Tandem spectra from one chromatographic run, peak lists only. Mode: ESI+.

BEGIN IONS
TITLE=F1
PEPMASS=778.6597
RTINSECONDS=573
221.0474 110
237.0424 37
461.2943 50
473.3319 206
491.3435 50
725.6138 75
743.6251 914
761.6349 170
778.6622 999
END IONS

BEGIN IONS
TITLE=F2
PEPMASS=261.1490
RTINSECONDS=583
88.1110 80
98.9740 999
99.9749 185
109.0994 60
139.9992 540
141.0023 220
158.9959 640
159.0328 108
159.9981 144
160.0141 180
160.0275 108
160.0338 180
184.0982 77
200.9201 121
201.0318 505
201.0608 323
220.0596 42
226.1394 129
END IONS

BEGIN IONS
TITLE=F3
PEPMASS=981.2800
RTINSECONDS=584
207.0283 7
221.0872 16
222.0813 13
281.0514 32
282.0473 12
295.1150 8
341.0251 11
342.0171 7
355.0674 37
356.0665 14
428.3745 21
429.0970 24
429.3815 8
430.0784 8
430.0927 25
488.4097 6
503.1067 31
503.1261 8
504.1150 36
726.1781 7
921.6585 7
921.6992 12
923.6829 11
964.2323 11
964.2578 9
971.7185 66
978.1500 11
981.2864 999
END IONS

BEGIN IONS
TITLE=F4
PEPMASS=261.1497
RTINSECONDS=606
88.1124 124
98.9761 999
140.0086 390
141.0043 183
142.0338 890
158.9943 277
160.0075 56
160.0213 167
200.9713 125
200.9993 311
201.0613 623
226.1497 396
261.1512 142
END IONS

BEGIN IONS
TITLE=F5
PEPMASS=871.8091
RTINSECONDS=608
243.2102 56
261.2212 84
262.2257 41
313.2740 72
337.2733 46
549.4913 196
550.4929 399
571.4744 109
572.4777 224
573.4899 311
574.4932 556
575.5059 572
576.5092 999
577.5178 95
578.5240 189
597.4885 342
598.4946 745
599.5043 128
600.5103 294
601.5225 55
602.5240 123
604.5417 74
836.7234 129
854.7369 823
868.9739 49
END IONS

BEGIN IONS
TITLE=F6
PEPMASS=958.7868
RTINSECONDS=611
264.2682 52
612.6044 107
613.5217 75
637.5236 35
649.5143 25
876.7145 31
940.8523 579
941.7579 30
958.7958 999
END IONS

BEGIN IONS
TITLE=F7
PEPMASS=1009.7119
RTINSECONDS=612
851.7070 40
927.7428 482
951.7466 484
1009.7075 999
END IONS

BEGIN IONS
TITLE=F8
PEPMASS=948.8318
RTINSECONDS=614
203.1785 56
269.2268 45
287.2376 52
288.2418 43
313.2539 52
337.2749 52
339.2899 142
340.2943 104
599.5066 308
601.5211 523
602.5253 196
603.5264 201
623.5054 52
624.5098 95
625.5197 382
626.5250 739
627.5297 827
628.5399 49
629.5453 59
648.5096 129
649.5203 526
650.5276 40
651.5380 706
653.5516 44
913.7662 91
931.7775 999
945.7692 88
END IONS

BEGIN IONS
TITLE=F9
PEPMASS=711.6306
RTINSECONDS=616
165.0927 72
191.1034 22
203.1087 35
205.1207 28
217.1232 15
219.1451 16
231.1374 24
245.1549 15
369.3548 20
427.3586 366
445.3718 306
711.6329 999
END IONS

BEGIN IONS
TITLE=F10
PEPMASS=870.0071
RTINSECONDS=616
184.0669 115
265.2684 45
547.4643 53
551.5047 68
571.4743 87
588.5973 89
589.6078 44
597.4865 119
603.5266 75
782.5795 999
811.5980 239
811.6291 171
811.6459 65
852.7202 80
END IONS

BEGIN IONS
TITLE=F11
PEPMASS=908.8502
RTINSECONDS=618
264.2688 148
586.5980 182
604.6043 557
890.7383 60
890.8375 999
903.7443 66
END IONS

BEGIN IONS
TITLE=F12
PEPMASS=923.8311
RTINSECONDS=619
293.2272 74
294.2303 44
311.2380 135
312.2419 81
313.2729 87
314.2753 48
339.2904 81
340.2943 47
575.5062 233
576.5096 359
577.5207 814
578.5238 999
601.5222 125
602.5266 220
603.5378 74
604.5414 135
623.5065 263
624.5103 471
625.5221 61
626.5254 128
649.5224 281
650.5259 543
888.7608 56
906.7688 620
920.8456 87
END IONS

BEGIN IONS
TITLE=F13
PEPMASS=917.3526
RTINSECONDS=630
610.9047 43
611.8828 260
612.8869 887
613.8932 706
614.8986 189
914.4241 42
917.3500 999
END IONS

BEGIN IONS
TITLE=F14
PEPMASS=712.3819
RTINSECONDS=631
369.3500 999
370.3655 79
428.3613 527
428.3819 195
467.4020 176
652.1608 521
695.5651 108
695.6563 144
END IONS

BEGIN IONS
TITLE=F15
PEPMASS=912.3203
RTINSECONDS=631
591.5384 42
606.8490 19
607.8561 188
608.8630 214
609.8696 200
610.8737 162
611.8831 107
612.8893 59
613.5199 12
613.8925 25
894.8726 15
895.7850 13
912.3206 999
END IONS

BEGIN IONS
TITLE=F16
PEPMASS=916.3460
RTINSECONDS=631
610.8767 79
611.8814 574
612.8889 523
613.8940 264
614.8979 36
916.3447 999
END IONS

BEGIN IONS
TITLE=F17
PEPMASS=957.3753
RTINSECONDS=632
59.0621 40
650.5185 36
674.5294 45
939.9155 40
957.3722 999
END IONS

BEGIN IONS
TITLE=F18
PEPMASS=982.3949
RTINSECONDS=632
88.1123 121
676.5323 51
678.6726 48
700.5327 49
979.7020 58
982.3982 999
END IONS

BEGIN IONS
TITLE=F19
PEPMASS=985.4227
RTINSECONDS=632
88.1123 105
102.1279 45
103.1320 5
985.4173 999
END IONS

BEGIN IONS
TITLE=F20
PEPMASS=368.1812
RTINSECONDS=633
88.1121 999
89.1154 417
90.1190 108
102.0915 58
187.1446 85
323.3243 87
END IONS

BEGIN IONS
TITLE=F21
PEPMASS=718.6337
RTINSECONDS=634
135.1180 7
161.1322 7
177.1626 16
184.0732 13
220.2092 7
247.2406 8
261.2494 10
312.2410 7
329.2454 18
330.2446 22
330.2553 10
331.2538 17
369.3534 24
370.3560 125
371.3591 163
372.3601 141
373.3688 43
395.3568 13
396.3682 20
397.3737 16
603.5236 10
617.1742 16
701.6088 39
718.6440 999
END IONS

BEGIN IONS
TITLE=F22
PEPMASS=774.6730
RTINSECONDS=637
60.0459 42
102.0908 999
102.1276 379
369.3514 732
470.4343 107
END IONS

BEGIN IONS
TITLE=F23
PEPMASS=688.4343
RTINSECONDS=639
367.3360 83
369.3528 999
671.5167 66
688.4429 70
END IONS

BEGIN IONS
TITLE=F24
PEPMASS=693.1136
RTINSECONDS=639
369.3522 422
370.3562 999
371.3595 704
372.3631 62
END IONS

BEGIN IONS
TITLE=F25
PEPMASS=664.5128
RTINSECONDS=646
161.1306 50
369.3542 999
496.2762 71
552.3411 49
608.4070 68
629.5295 160
647.5399 87
647.5803 42
664.5154 41
END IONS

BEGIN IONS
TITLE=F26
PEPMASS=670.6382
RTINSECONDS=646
369.3527 123
370.3561 592
371.3593 938
372.3619 830
373.3664 272
670.6342 999
END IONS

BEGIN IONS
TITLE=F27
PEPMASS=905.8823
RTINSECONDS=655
575.5042 67
576.5110 117
577.5212 108
578.5251 178
603.5375 493
604.5416 851
605.5537 579
606.5562 999
607.5690 133
608.5737 250
631.5674 116
632.5724 274
888.8132 82
END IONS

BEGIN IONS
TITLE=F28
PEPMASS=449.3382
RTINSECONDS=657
59.0618 493
171.1542 49
449.3393 999
END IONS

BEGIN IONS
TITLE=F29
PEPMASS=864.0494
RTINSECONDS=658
563.5459 531
564.5454 999
566.5644 60
589.5597 62
590.5615 148
603.5339 68
604.5373 137
846.8054 163
END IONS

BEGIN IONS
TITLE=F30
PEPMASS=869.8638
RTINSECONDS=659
579.5369 140
580.5411 582
581.5446 999
582.5472 822
END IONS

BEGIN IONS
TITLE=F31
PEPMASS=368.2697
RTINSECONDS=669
88.1120 999
89.1148 469
90.1176 67
323.3129 65
368.2713 510
END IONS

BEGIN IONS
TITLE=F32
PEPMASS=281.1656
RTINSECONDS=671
121.0278 43
149.0224 610
150.0264 872
151.0285 999
206.0892 68
207.0918 200
281.1664 239
END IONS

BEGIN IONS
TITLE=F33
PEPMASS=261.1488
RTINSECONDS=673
98.9755 969
126.9702 160
133.1002 328
135.1188 165
139.9998 126
141.0024 337
156.9736 445
158.9962 749
159.0351 358
160.0065 629
164.9540 365
201.9370 505
201.9450 404
222.7949 212
222.9055 318
226.1327 320
226.1822 320
227.1835 428
242.9786 221
244.1350 999
244.1868 333
END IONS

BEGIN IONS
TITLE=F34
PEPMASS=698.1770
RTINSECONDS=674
521.1404 103
594.1706 170
638.1621 999
656.1731 148
698.1782 788
END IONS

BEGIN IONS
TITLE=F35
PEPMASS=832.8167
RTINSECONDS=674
531.5120 20
533.5312 58
535.5443 392
559.5477 284
561.5597 121
649.5244 48
773.5133 45
815.7924 22
832.8130 999
END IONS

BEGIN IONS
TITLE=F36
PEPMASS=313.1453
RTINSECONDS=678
80.9502 52
91.0540 749
104.9914 54
105.0275 132
149.0215 999
187.0288 86
205.0844 334
226.9843 125
231.0606 50
269.0337 247
313.1485 714
END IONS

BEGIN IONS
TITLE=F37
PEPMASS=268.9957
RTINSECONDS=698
104.9925 316
105.0277 56
128.9548 58
147.0045 97
164.9474 79
166.9506 999
184.9661 54
186.9931 691
205.1933 42
209.1097 42
211.0025 183
251.2008 101
251.9678 219
252.1274 58
252.1547 92
END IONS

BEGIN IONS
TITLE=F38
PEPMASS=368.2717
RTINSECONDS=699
88.1120 999
89.1152 510
90.1176 81
368.2674 517
END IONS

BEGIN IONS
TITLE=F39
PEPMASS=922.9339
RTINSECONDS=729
579.5370 69
593.5900 129
607.5701 107
621.6187 984
649.6525 718
905.8948 189
922.9211 999
END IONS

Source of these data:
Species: Mus musculus
Run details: strain: C57BL/6; treatment: high-fat diet; material: plasma; time: 24 weeks of age
Study: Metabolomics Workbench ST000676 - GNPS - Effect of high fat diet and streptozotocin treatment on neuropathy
